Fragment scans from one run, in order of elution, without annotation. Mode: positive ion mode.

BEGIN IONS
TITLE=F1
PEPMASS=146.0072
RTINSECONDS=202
70.9417 7
72.9289 7
76.9973 11
77.9908 7
79.0218 5
86.0033 31
86.9919 35
87.9088 7
87.9287 6
90.9463 17
95.0093 100
95.9993 46
97.0016 13
99.9327 4
100.9417 5
103.9861 10
104.0151 41
116.0051 9
117.0093 7
117.9169 5
118.9046 4
125.9876 7
126.9316 6
132.9304 6
134.9180 14
136.9261 4
138.9751 4
END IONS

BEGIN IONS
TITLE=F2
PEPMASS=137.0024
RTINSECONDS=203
76.9973 5
77.9863 12
79.0174 3
79.9920 3
80.0108 3
86.0031 49
86.9920 100
87.9275 17
87.9910 6
88.9025 3
95.0081 76
95.0512 4
95.9016 2
95.9727 6
95.9975 41
96.9925 5
97.0075 18
102.9505 2
104.0157 44
113.0228 4
116.0054 15
118.9938 7
125.0077 5
134.9768 5
END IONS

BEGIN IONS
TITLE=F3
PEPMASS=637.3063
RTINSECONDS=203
79.0185 29
95.0480 13
109.0631 11
111.0797 15
121.0654 13
123.0772 16
133.1033 26
135.0850 19
145.1005 21
151.1208 13
159.1145 25
161.0937 17
162.1020 15
163.1102 12
175.1145 15
186.1371 11
195.1236 21
213.1295 27
214.1234 20
221.1171 27
231.1416 25
251.0916 12
309.1881 15
405.2057 12
454.2300 17
463.2462 25
481.2632 48
482.2641 12
495.2742 13
499.2692 100
500.2680 21
528.4999 33
538.7654 13
539.2609 17
547.2668 50
548.2714 18
END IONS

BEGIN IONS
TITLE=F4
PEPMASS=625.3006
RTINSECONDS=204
411.1768 4
565.2793 100
566.2832 27
567.2852 6
625.3015 77
END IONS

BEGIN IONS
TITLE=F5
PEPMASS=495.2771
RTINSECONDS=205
95.0490 20
107.0844 32
109.0665 18
119.0866 28
133.1007 27
137.0958 15
143.0874 27
144.0889 17
145.1016 23
154.9854 17
159.0820 32
160.0879 18
161.0967 90
163.1088 24
170.1155 15
175.1116 29
183.1172 19
187.1133 29
187.1480 18
198.1040 16
203.1085 45
203.1389 15
213.1325 38
227.1459 25
229.1236 20
231.1346 26
255.1384 58
273.1418 18
307.1760 15
313.1725 17
453.2671 61
454.2777 29
467.2778 67
468.2818 21
477.2598 21
495.2780 100
END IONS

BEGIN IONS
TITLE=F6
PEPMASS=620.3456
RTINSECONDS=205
95.0508 17
107.0850 10
119.0498 28
119.0863 11
145.1017 15
147.1164 9
159.1186 12
173.0978 10
185.1339 12
187.1149 10
199.1472 9
201.0916 36
202.0988 12
203.1096 13
225.1325 10
233.1183 16
235.1385 9
253.1230 46
271.1350 29
272.1346 8
285.1497 14
301.1504 9
303.1578 16
431.2092 14
457.2386 12
475.2468 27
483.2713 37
489.2693 8
493.2621 25
507.2852 15
508.2828 11
525.2866 66
526.2866 14
543.2961 100
544.2977 42
562.2782 14
END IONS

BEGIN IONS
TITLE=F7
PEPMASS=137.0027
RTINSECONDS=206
69.9406 6
69.9779 2
77.0061 4
77.9878 13
79.0206 7
86.0030 36
86.0494 3
86.8853 2
86.9920 82
87.9291 7
87.9877 10
90.9469 3
95.0092 100
95.0833 4
95.9989 56
97.0052 13
103.9101 5
103.9899 2
104.0170 22
106.9993 4
107.9913 5
108.0079 7
109.9879 8
116.0054 7
118.9943 3
120.9681 4
121.9211 5
125.0104 8
END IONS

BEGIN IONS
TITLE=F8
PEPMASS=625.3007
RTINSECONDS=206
175.1105 2
233.0776 2
411.1838 2
485.2875 3
486.2947 10
487.2975 3
497.2966 4
529.3038 2
549.2842 4
564.2967 4
564.7939 2
565.2781 14
566.2817 4
567.2941 100
568.3019 7
625.3067 10
END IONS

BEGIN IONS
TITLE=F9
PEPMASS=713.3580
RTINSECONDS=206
95.0846 3
107.0851 8
111.0794 8
119.0491 11
135.0813 18
136.0833 3
137.0969 5
139.0767 5
143.1069 4
145.1011 5
163.1147 3
175.1126 4
191.1086 5
201.0930 22
267.1384 4
335.1614 3
337.1765 5
369.2113 3
379.1981 5
381.1648 3
387.2141 4
397.2048 4
429.2246 5
431.2108 9
465.2636 9
483.2775 7
493.2538 6
525.2871 39
526.2900 12
543.2183 4
543.2972 100
544.3071 27
545.3020 3
557.3162 4
575.3214 5
576.3218 3
END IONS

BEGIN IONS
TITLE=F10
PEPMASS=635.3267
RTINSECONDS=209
79.0206 27
95.0485 17
95.0863 6
97.0637 23
107.0864 6
111.0800 21
123.0810 13
133.1021 10
135.0823 10
137.0974 9
139.0731 7
145.1039 8
147.0819 13
149.0970 13
157.0968 9
161.0966 36
163.1126 12
165.0958 9
173.0993 8
175.1147 8
187.1142 15
191.1081 8
203.1103 6
239.1459 6
281.1616 7
297.1841 14
299.1669 8
315.1938 15
341.2096 15
443.2564 6
461.2705 36
462.2711 11
479.2813 94
480.2814 28
497.2911 100
498.2991 23
END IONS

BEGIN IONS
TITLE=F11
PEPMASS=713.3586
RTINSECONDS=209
107.0865 6
111.0802 16
119.0491 13
123.0824 11
124.0416 10
135.0808 27
135.1192 6
136.0902 8
137.0967 15
145.1024 9
163.0773 6
172.9978 6
191.1081 11
201.0901 36
201.1249 7
202.0975 6
233.1182 8
247.1562 15
279.1866 6
335.1649 9
337.1844 11
380.1994 7
381.1686 11
385.2076 6
407.1927 7
414.2316 7
431.2011 12
465.2677 19
475.2478 9
493.2566 11
507.2776 8
525.2914 29
526.2892 9
543.2973 100
544.3052 29
575.3194 27
END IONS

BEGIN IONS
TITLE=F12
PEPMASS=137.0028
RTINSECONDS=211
69.9859 6
71.0056 10
74.9815 6
75.0707 3
76.9962 12
77.9876 55
86.0027 48
86.9631 11
86.9929 89
87.0548 9
87.9257 4
87.9964 11
88.0846 2
95.0082 100
95.9985 68
97.0025 5
97.0623 4
99.0052 7
102.9532 7
104.0151 56
108.0032 7
116.0059 28
125.0113 26
END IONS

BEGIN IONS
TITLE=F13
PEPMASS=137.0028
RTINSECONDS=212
76.9974 44
77.9881 48
78.9878 7
79.0147 2
86.0027 58
86.9918 78
87.9285 18
87.9988 5
89.9770 4
90.9476 6
95.0089 71
95.9983 100
96.0690 5
96.8932 2
97.0055 16
99.0010 3
104.0150 75
107.9907 14
116.0041 14
120.9648 3
125.0071 9
END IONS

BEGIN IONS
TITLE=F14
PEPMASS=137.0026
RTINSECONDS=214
77.9840 10
78.9945 6
82.9707 5
86.0017 39
86.9613 3
86.9925 100
87.9265 5
87.9967 10
94.9611 3
95.0094 89
95.9986 99
97.0067 10
99.0037 4
104.0154 40
105.0031 10
107.0165 4
108.0122 4
111.0170 6
116.0043 17
116.1463 3
118.0010 5
119.9159 3
120.9337 5
120.9627 3
125.0136 13
133.9369 4
END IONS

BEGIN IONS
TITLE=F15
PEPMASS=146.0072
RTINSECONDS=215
72.9388 33
77.9867 27
86.9911 83
87.9055 27
88.9721 26
89.8791 23
89.9364 10
90.9487 52
95.0108 100
95.9989 31
102.9580 26
104.0133 61
107.0002 33
108.9925 20
116.9197 14
118.9035 30
118.9273 27
119.9372 15
125.0086 56
125.9598 25
130.9673 21
134.9218 46
END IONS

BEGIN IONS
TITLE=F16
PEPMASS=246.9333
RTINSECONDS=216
90.9056 12
91.0546 4
108.9108 9
109.9783 4
125.0037 13
125.9714 7
126.9199 9
126.9989 3
132.9951 3
140.9968 6
143.0138 27
143.9847 27
145.0037 3
148.0878 7
153.8949 36
154.8924 3
159.0070 100
164.9666 3
168.9191 43
168.9922 17
170.8926 3
171.9053 54
177.0141 10
177.0396 5
185.0029 4
186.0342 5
186.9290 79
187.0022 24
187.0332 7
187.9300 7
189.9147 23
191.9113 8
194.9109 4
204.9391 5
219.1427 4
233.1097 4
END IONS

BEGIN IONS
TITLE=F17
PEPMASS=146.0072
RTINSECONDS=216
72.9375 15
77.0005 13
77.9860 10
86.9907 11
87.9349 4
90.9451 37
91.9499 9
95.0089 100
95.9983 48
104.0140 40
106.9757 9
107.0500 8
109.9850 6
116.0052 22
116.9125 14
118.9096 9
124.9677 9
124.9945 14
125.0114 9
134.9194 14
136.9186 20
END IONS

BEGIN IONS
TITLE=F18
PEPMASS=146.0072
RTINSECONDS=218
70.9474 9
71.0157 4
71.0375 4
72.9359 13
74.9515 6
77.9860 25
78.9857 9
86.0026 44
86.9910 30
87.9343 11
88.9124 8
90.9448 7
93.9537 6
95.0079 100
95.9989 19
97.0036 8
104.0132 32
108.9562 12
116.9036 4
121.9219 3
134.8945 4
135.9237 12
137.9250 7
END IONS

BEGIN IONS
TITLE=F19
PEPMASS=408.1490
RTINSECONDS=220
95.0500 20
98.9742 46
108.0864 9
111.0821 21
116.9877 96
119.0855 15
131.0856 14
133.1001 19
133.9550 11
134.9908 42
143.0836 10
147.0824 27
152.9640 11
152.9911 37
153.0083 46
153.0420 10
157.1102 23
161.0962 11
165.0908 16
173.0944 11
176.9947 36
178.0675 16
195.0031 100
197.0317 11
205.0750 18
213.0134 25
224.1135 12
239.0712 10
254.9940 37
275.1855 13
285.0775 11
309.1298 15
318.1348 90
319.1339 34
343.1885 15
348.1278 29
END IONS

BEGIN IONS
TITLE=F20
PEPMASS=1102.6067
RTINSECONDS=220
71.0127 10
72.0825 7
125.1004 8
133.1022 9
137.0695 14
141.0706 8
147.1176 10
153.0978 11
155.0807 6
161.0935 9
165.0887 8
177.0975 7
179.1062 7
219.1077 7
220.1083 8
224.1227 7
227.1830 6
251.1029 8
251.1741 9
259.0793 6
264.0932 7
279.1669 6
343.1860 13
353.1768 9
373.2463 9
437.2551 8
465.2685 22
483.2157 8
483.2791 100
484.2773 6
489.1746 7
515.9426 6
544.3000 11
561.3297 8
576.2665 9
1009.0715 7
END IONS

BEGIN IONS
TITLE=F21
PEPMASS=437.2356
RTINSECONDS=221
91.0536 14
105.0349 100
105.0704 16
106.0368 12
109.1017 10
119.0868 27
121.0655 15
129.0697 10
131.0864 18
133.1010 13
143.0874 22
145.1027 31
147.0814 15
149.0964 19
155.0852 13
157.1030 16
158.0726 10
159.0818 15
169.0987 11
171.1179 11
173.0973 28
175.1102 9
177.0870 13
181.1048 10
183.1198 16
185.1331 10
191.1093 9
195.1175 10
213.1266 12
221.1365 8
255.1452 8
269.1897 22
279.1777 9
287.1988 12
297.1834 16
315.1998 10
END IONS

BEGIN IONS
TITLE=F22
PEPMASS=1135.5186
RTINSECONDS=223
105.0335 4
337.1789 3
397.1989 6
459.2160 2
519.2352 15
520.2418 3
579.2588 100
580.2607 28
581.2638 5
END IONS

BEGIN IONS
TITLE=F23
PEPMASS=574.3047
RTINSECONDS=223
91.0553 20
105.0333 100
105.0691 16
119.0865 25
131.0864 28
133.0690 16
143.0861 30
145.1021 70
146.1031 17
147.0789 24
149.0964 15
159.0799 15
161.1338 21
163.1152 20
169.1010 29
173.0948 30
173.1347 18
179.0835 15
191.1064 28
195.1137 23
199.1113 16
199.1488 30
201.0900 17
209.1291 22
213.1264 25
221.1327 14
229.1587 20
255.1704 27
269.1893 38
279.1755 32
287.1993 31
297.1843 92
315.1947 83
316.1887 15
409.2343 15
437.2280 30
END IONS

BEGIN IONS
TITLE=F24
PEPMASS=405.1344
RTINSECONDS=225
79.0207 11
93.0680 15
95.0173 22
95.0521 13
95.0866 13
98.9756 100
105.0357 22
105.0713 10
109.0627 9
109.1037 15
116.9851 38
134.9966 39
141.0671 13
145.1010 16
147.1187 12
153.0105 32
157.0976 10
159.0035 10
165.0768 10
176.9908 59
195.0019 61
197.0152 16
210.0947 16
213.0108 9
215.0217 48
217.0912 9
217.1240 11
224.0885 9
227.0607 9
231.0910 31
234.0809 18
247.0863 10
261.0875 13
275.0232 15
327.2635 10
348.1241 13
END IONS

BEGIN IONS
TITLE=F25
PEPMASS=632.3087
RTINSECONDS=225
95.0860 18
105.0317 67
105.0697 23
109.1010 18
143.0868 37
145.1021 100
146.1037 15
147.0840 16
149.0989 18
157.1024 19
159.0809 21
161.0966 45
169.1009 19
171.0836 23
172.0852 39
181.1009 27
183.1167 17
189.0927 18
195.1244 20
197.1327 22
199.0815 38
207.1173 30
211.1123 16
217.0896 15
225.1296 24
229.1218 15
235.1107 16
235.1512 19
239.1579 19
249.1637 16
267.1743 78
277.1595 32
295.1720 78
313.1799 86
314.1808 33
355.1917 44
END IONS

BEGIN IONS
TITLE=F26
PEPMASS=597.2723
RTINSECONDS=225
81.0672 26
101.0591 20
105.0320 100
123.0808 28
145.1022 29
146.1069 37
155.0845 41
163.1100 21
171.0790 50
171.1238 21
175.1116 21
185.0986 30
193.1049 19
196.1274 22
199.0809 24
201.0484 20
211.1126 24
217.0864 35
222.1012 26
223.1459 24
231.0644 20
243.1518 19
248.1748 25
249.1590 20
254.1354 25
262.1324 22
267.1710 65
295.1631 36
299.1945 28
313.1835 50
347.1735 20
419.1819 53
437.1920 33
461.1657 27
479.1916 52
521.1829 28
END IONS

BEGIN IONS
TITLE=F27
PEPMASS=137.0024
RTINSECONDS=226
73.9775 4
76.9968 11
77.9876 29
86.0027 42
86.9925 65
87.0972 4
87.9978 18
94.9810 3
95.0093 70
95.0889 2
95.9992 100
96.9999 6
102.9538 6
104.0134 83
104.9305 2
107.9913 6
108.0118 5
116.0052 12
118.0663 3
118.9488 4
125.0099 18
END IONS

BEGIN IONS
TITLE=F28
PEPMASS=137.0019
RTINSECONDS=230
72.9333 3
73.9798 9
79.0202 8
86.0022 31
86.9916 100
87.0589 11
88.9686 6
95.0090 64
95.9979 58
97.0030 22
99.9910 12
101.9998 10
104.0145 46
106.9971 10
108.0118 10
116.9992 9
118.9465 5
125.0139 9
129.0072 7
134.9779 9
END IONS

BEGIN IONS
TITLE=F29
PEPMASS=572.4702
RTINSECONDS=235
258.2250 1
328.3026 1
329.3130 1
342.3190 1
356.3309 1
358.2767 2
372.2849 1
386.3022 1
400.3217 1
554.4600 1
554.4897 1
555.4488 1
556.4730 1
572.4692 100
END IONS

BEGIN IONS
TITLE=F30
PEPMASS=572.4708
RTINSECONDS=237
230.1872 1
244.2086 1
342.3219 1
358.2738 2
359.2767 1
372.2903 1
373.2966 1
386.3066 2
400.3252 1
414.3417 1
554.4620 4
555.4642 1
572.4693 100
END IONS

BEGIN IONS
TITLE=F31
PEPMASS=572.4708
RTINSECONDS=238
109.0977 1
157.0848 1
161.0959 1
231.1237 1
239.1280 1
300.2675 1
302.2037 1
328.2988 1
330.2446 1
342.3153 1
355.2888 1
356.3293 1
358.2693 3
372.2926 3
378.1508 1
386.3078 4
387.3200 1
400.3179 1
442.3721 1
458.4124 1
554.4510 2
555.4574 1
556.4830 1
572.4691 100
END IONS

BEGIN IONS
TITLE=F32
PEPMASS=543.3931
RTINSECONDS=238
81.0676 41
83.0837 42
91.0174 15
93.0716 18
95.0866 70
97.0659 18
97.1039 42
107.0854 51
123.0851 22
125.0981 67
147.1157 27
171.0996 21
172.1031 18
185.1259 22
189.1113 44
191.1121 21
213.1112 18
223.1284 22
227.1262 100
228.1328 19
229.1514 19
245.1369 62
245.2277 21
246.1423 20
253.2433 15
263.2389 73
299.0669 17
299.2537 18
355.2852 38
356.3022 21
360.1659 16
390.1966 15
507.3605 21
525.3835 41
526.3818 34
543.3911 71
END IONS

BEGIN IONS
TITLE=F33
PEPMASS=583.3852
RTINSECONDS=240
86.0988 3
133.0902 4
133.1084 5
134.0671 3
137.0906 4
145.1006 2
154.9860 3
161.0906 2
169.1003 5
173.1327 2
193.0902 3
214.9965 3
223.0951 2
227.1277 2
239.1342 2
247.0985 3
248.1570 4
263.1808 2
266.1626 2
281.1865 5
283.1564 2
300.1173 3
313.1319 3
337.2009 2
355.2076 3
364.2054 3
365.9798 4
388.0396 3
409.2637 2
440.1146 2
465.2672 3
505.2003 3
525.2933 3
564.3595 3
566.2828 2
583.3824 100
END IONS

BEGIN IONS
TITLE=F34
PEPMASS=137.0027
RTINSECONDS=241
77.9871 41
78.9720 12
81.9903 17
86.0030 23
86.9917 49
87.9267 9
88.0005 17
95.0095 100
95.9969 83
104.0127 56
116.0078 25
118.9479 10
END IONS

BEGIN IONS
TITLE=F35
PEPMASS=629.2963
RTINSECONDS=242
93.0659 1
121.0646 3
121.1001 1
133.1026 5
139.0758 1
145.0651 2
145.1002 1
147.1180 1
149.0982 1
155.0834 1
157.1012 5
163.1099 1
169.1029 1
171.1153 2
173.0988 1
183.1181 1
185.0987 1
196.1207 1
207.1194 1
213.1240 1
217.1224 1
223.1117 2
237.1650 3
255.1721 2
257.1320 1
265.1601 6
283.1681 1
343.1927 1
347.1641 6
407.1781 3
467.2041 4
509.2558 2
569.2760 21
570.2792 7
571.2827 1
629.2960 100
END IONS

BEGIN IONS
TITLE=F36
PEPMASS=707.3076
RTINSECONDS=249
95.0977 3
105.0352 9
119.9428 3
125.0955 3
135.0799 4
159.0875 3
161.0947 4
177.0899 3
183.1191 4
185.0987 6
187.0784 6
197.1303 4
199.1596 3
202.0912 3
209.1428 4
227.1443 3
229.0753 4
230.1255 3
267.1718 3
279.2261 3
285.1900 7
285.3239 3
353.1623 4
353.2027 8
355.1921 3
371.2119 24
375.1462 3
377.1672 4
382.1758 4
411.2568 3
413.2123 3
525.2312 3
587.2650 4
631.4321 26
647.2839 7
707.3076 100
END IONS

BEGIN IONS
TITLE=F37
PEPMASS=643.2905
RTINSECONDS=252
89.0625 1
95.0482 1
95.0847 1
121.1026 1
133.1003 1
134.1053 1
135.0839 1
143.0880 1
145.1015 1
161.0991 1
217.1263 1
248.1593 1
253.1953 1
263.1760 1
583.2707 16
584.2750 4
585.2717 3
643.2911 100
END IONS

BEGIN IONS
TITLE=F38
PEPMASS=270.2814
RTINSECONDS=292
115.9650 9
117.9894 6
146.0214 10
152.9430 15
152.9688 8
184.8849 4
192.9991 11
270.2799 100
END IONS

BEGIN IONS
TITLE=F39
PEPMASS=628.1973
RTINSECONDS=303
73.0459 21
74.0471 4
91.0565 27
149.0453 5
167.0555 14
168.0566 4
223.0643 53
224.0644 6
225.0437 100
226.0439 14
227.0386 9
266.9986 8
268.9779 8
281.0510 14
283.0295 12
284.0328 5
285.0095 48
286.0081 9
287.0045 7
297.0815 13
299.0620 99
300.0623 24
301.0585 7
303.0209 5
341.0195 4
355.0706 85
356.0674 25
357.0664 9
359.0270 21
360.0279 6
371.1014 55
372.1025 13
373.0913 8
429.0906 13
430.0878 6
445.1197 10
END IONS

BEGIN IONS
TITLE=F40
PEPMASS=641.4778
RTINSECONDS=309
90.9731 1
95.0870 1
119.0468 1
167.1458 1
171.0215 1
202.1175 1
207.0248 1
279.2299 1
303.1060 1
319.2241 15
320.2292 2
322.2386 1
327.2363 1
327.2872 2
331.1156 1
335.2084 1
337.2344 13
338.2388 3
345.2448 3
346.2489 1
359.2814 1
363.1994 1
443.3077 1
475.1893 2
476.1856 1
518.5548 1
533.6990 1
541.4225 1
546.6197 1
567.3140 1
623.4037 1
623.4701 15
624.4640 7
625.4937 2
639.6359 1
641.4794 100
END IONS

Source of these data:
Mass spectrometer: Maxis II HD Bruker q-TOF
Run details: run type: standard
Title: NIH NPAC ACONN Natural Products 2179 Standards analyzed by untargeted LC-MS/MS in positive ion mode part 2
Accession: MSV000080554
